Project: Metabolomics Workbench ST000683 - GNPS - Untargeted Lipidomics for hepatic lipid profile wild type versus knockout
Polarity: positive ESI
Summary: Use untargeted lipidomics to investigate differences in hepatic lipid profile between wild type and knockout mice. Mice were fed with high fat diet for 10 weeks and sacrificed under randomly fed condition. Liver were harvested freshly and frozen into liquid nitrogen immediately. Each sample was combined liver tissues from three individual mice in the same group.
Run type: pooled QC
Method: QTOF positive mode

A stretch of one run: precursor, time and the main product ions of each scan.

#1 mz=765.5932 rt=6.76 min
W, ≤ 5 %: [623.506 580.536 185.076]
M, 5–20 %: [625.514 186.077 184.073]
S, > 20 %: [765.599 624.507]

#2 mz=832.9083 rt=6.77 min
M, 5–20 %: [774.505]
S, > 20 %: [773.507 649.517 184.073]

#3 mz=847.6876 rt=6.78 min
M, 5–20 %: [847.686 836.613 184.071]
S, > 20 %: [760.581]

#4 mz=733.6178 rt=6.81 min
W, ≤ 5 %: [185.077]
S, > 20 %: [733.615 184.073]

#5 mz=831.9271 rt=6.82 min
M, 5–20 %: [812.598 627.527]
S, > 20 %: [811.601 810.603 773.506 649.514 184.073]

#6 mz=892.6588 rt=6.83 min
M, 5–20 %: [892.662 810.593 184.074]
S, > 20 %: [834.603]

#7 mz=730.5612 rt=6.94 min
W, ≤ 5 %: [589.515]
M, 5–20 %: [713.512 695.505 311.237 293.227]
S, > 20 %: [385.274]

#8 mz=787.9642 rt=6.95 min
M, 5–20 %: [785.096 186.078 125.001]
S, > 20 %: [185.076 184.073]

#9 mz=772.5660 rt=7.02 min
W, ≤ 5 %: [628.540 343.313]
M, 5–20 %: [630.546 603.535 184.074]
S, > 20 %: [772.575 631.550 629.543]

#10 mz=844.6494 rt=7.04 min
M, 5–20 %: [184.074]
S, > 20 %: [844.652 786.602]

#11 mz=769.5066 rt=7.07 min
M, 5–20 %: [342.309 341.306]
S, > 20 %: [628.537 627.535]

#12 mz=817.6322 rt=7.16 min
W, ≤ 5 %: [759.566 187.081 186.077 185.076]
M, 5–20 %: [184.072]
S, > 20 %: [817.631 759.636]

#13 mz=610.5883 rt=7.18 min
M, 5–20 %: [337.274 313.265 311.258]
S, > 20 %: [593.506 575.495 339.281 338.278 312.262]

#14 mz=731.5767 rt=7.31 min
W, ≤ 5 %: [589.559 394.302 393.296 340.281 339.277 338.282]
M, 5–20 %: [184.073]
S, > 20 %: [731.583 590.558]

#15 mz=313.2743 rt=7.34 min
W, ≤ 5 %: [257.258 239.236 239.061 121.033 97.100 95.090 85.103 83.087 71.091 69.071 65.044 57.075 55.059]
M, 5–20 %: [205.085 149.025 91.057]
S, > 20 %: [313.274]

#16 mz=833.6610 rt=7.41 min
W, ≤ 5 %: [816.642]
M, 5–20 %: [788.615 775.596 649.519 185.078]
S, > 20 %: [774.575 746.567 650.591 650.525 605.551 184.073]

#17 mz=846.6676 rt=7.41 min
W, ≤ 5 %: [705.582]
M, 5–20 %: [184.074]
S, > 20 %: [846.666 788.618]

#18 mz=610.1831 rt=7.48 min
W, ≤ 5 %: [577.125 489.056 326.966 147.066]
M, 5–20 %: [593.513 415.037 400.985 266.999 221.084]
S, > 20 %: [610.183 575.502 355.070 339.289 311.258 281.052]

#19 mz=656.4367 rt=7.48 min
M, 5–20 %: [639.510 639.413 621.541 621.409 620.633 620.588 591.419 591.363 549.309 549.276 511.374 467.372 383.260 369.341 356.355 355.068 337.084 311.233 297.009 296.304 264.267 239.221 209.135]
S, > 20 %: [639.478 638.623 638.596 621.492 591.381 579.344 575.503 509.441 339.291 313.271 311.257 309.050 281.012]

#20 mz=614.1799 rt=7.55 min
W, ≤ 5 %: [355.070 312.265 283.050 269.000]
M, 5–20 %: [597.526 578.517 577.509 550.557 359.067 358.067 357.067 356.068 342.298 341.291 338.275 317.288 314.275 313.269]
S, > 20 %: [614.183 579.516 340.285 339.280 316.281 315.281]

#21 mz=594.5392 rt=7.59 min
M, 5–20 %: [340.294 339.292 337.274 263.242]
S, > 20 %: [576.508 338.278 314.278 313.275]

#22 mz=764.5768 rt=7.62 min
M, 5–20 %: [607.389 579.534 551.328 495.267 185.077 102.128]
S, > 20 %: [663.456 623.503 184.073]

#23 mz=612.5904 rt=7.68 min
W, ≤ 5 %: [340.294]
M, 5–20 %: [595.523 594.582 339.281 338.277 337.274 315.280 314.277 313.273]
S, > 20 %: [577.510]

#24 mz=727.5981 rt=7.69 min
W, ≤ 5 %: [725.236 709.614 691.561 586.555 552.494 538.363 454.363 340.292 337.273]
M, 5–20 %: [692.578 686.451 686.429 667.476 626.589 550.484 59.062]
S, > 20 %: [727.602]

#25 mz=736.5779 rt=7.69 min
W, ≤ 5 %: [719.584 719.554 701.562 663.460 603.527 491.363 465.350 465.330 463.356 437.316 415.328 391.314 389.317 313.267 263.235 185.079 184.073]
M, 5–20 %: [463.312 439.308]
S, > 20 %: [736.580 575.504]

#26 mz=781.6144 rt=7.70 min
W, ≤ 5 %: [512.315]
M, 5–20 %: [763.582 513.314 184.073]
S, > 20 %: [640.574 393.296 392.291 390.309 389.304]

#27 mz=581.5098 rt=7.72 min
W, ≤ 5 %: [533.548 268.261]
M, 5–20 %: [545.549 313.276 265.270 264.271 251.257]
S, > 20 %: [563.558 563.504 250.253]

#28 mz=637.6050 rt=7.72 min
M, 5–20 %: [364.293 363.290 314.277 313.274]
S, > 20 %: [620.534 602.522 340.294 339.291 338.279 337.275]

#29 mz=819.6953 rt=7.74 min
W, ≤ 5 %: [760.622 636.630 630.629]
M, 5–20 %: [761.591]
S, > 20 %: [819.690 184.073]

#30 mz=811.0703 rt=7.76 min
W, ≤ 5 %: [809.024 670.586]
M, 5–20 %: [787.669 750.584 626.583 185.077]
S, > 20 %: [752.586 751.581 628.588 627.589 184.074]
